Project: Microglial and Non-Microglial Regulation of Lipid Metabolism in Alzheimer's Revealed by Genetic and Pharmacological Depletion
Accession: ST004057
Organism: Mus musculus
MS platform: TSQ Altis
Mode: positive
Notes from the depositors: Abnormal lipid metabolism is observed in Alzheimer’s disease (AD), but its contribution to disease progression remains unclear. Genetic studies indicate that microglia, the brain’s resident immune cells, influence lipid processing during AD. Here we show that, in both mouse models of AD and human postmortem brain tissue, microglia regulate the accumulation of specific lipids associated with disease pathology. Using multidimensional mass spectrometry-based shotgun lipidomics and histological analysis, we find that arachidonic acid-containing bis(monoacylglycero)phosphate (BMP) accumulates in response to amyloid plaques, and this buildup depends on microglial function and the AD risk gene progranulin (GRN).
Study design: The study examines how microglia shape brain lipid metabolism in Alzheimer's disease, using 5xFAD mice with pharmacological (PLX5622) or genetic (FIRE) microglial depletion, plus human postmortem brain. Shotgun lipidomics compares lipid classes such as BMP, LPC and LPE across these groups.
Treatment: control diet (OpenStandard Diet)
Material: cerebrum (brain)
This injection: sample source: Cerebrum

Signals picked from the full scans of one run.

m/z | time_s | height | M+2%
601.8 | 34 | 1.8e5 | -
667.9 | 34 | 1.6e5 | -
887.6 | 34 | 3.3e5 | -
887.0 | 34 | 2.4e5 | -
972.0 | 34 | 2.4e5 | -
963.9 | 34 | 2.0e5 | -
982.5 | 34 | 2.0e5 | -
748.8 | 35 | 6.9e5 | -
687.4 | 35 | 3.0e5 | -
943.7 | 35 | 2.6e5 | -
882.3 | 35 | 2.4e5 | -
984.5 | 35 | 2.3e5 | -
994.1 | 35 | 2.1e5 | -
618.6 | 35 | 2.0e5 | -
715.0 | 35 | 1.9e5 | -
657.0 | 35 | 1.6e5 | -
656.2 | 35 | 1.4e5 | -
907.1 | 36 | 3.6e5 | -
929.0 | 36 | 2.6e5 | -
942.7 | 36 | 2.5e5 | -
868.3 | 36 | 2.3e5 | -
645.8 | 36 | 2.2e5 | -
932.0 | 36 | 2.0e5 | -
613.2 | 36 | 1.8e5 | -
645.2 | 36 | 1.7e5 | -
639.1 | 36 | 1.6e5 | -
650.3 | 36 | 1.5e5 | -
658.1 | 36 | 1.4e5 | -
651.5 | 37 | 3.7e5 | -
914.2 | 37 | 3.6e5 | -
729.3 | 37 | 3.3e5 | -
885.6 | 37 | 3.1e5 | -
927.9 | 37 | 2.5e5 | -
973.2 | 37 | 2.4e5 | -
909.0 | 37 | 2.3e5 | -
954.4 | 37 | 1.9e5 | -
635.3 | 37 | 1.8e5 | -
952.5 | 38 | 2.8e5 | -
939.6 | 38 | 2.4e5 | -
705.3 | 38 | 2.2e5 | -
948.0 | 38 | 2.2e5 | -
677.6 | 38 | 2.2e5 | -
638.3 | 38 | 1.7e5 | -
613.9 | 38 | 1.5e5 | -
666.1 | 38 | 1.2e5 | -
882.6 | 38 | 2.6e5 | -
949.2 | 38 | 2.5e5 | -
930.4 | 38 | 2.5e5 | -
884.9 | 38 | 2.4e5 | -
970.9 | 38 | 2.4e5 | -
933.5 | 38 | 2.2e5 | -
890.9 | 38 | 2.0e5 | -
640.9 | 38 | 1.6e5 | -
980.5 | 39 | 2.5e5 | -
957.0 | 39 | 2.2e5 | -
994.5 | 39 | 2.2e5 | -
620.9 | 39 | 2.1e5 | -
989.7 | 39 | 1.9e5 | -
951.5 | 39 | 1.8e5 | -
665.2 | 39 | 1.4e5 | -
608.4 | 39 | 1.3e5 | -
888.6 | 40 | 4.9e5 | -
910.8 | 40 | 2.4e5 | -
975.7 | 40 | 2.2e5 | -
997.1 | 40 | 2.0e5 | -
938.1 | 40 | 2.0e5 | -
859.2 | 40 | 1.9e5 | -
606.7 | 40 | 1.5e5 | -
727.5 | 41 | 3.8e5 | -
970.3 | 41 | 3.1e5 | -
666.5 | 41 | 2.6e5 | -
945.9 | 41 | 2.6e5 | -
983.6 | 41 | 2.3e5 | -
719.3 | 41 | 2.2e5 | -
711.8 | 41 | 2.2e5 | -
604.0 | 41 | 1.7e5 | -
609.2 | 41 | 1.6e5 | -
635.8 | 41 | 1.5e5 | -
662.1 | 41 | 1.3e5 | -
926.4 | 42 | 2.5e5 | -
655.7 | 42 | 1.8e5 | -
686.0 | 42 | 1.6e5 | -
603.0 | 42 | 1.5e5 | -
896.1 | 42 | 3.1e5 | -
866.0 | 42 | 2.5e5 | -
998.8 | 42 | 2.4e5 | -
905.0 | 42 | 2.2e5 | -
993.6 | 42 | 2.1e5 | -
954.0 | 42 | 1.8e5 | -
648.9 | 42 | 1.7e5 | -
989.1 | 42 | 1.7e5 | -
634.3 | 42 | 1.5e5 | -
615.5 | 43 | 2.9e5 | -
881.7 | 43 | 2.8e5 | -
650.9 | 43 | 1.8e5 | -
605.8 | 43 | 1.4e5 | -
870.0 | 44 | 2.8e5 | -
728.9 | 44 | 2.6e5 | -
959.7 | 44 | 2.1e5 | -
964.0 | 44 | 2.0e5 | -
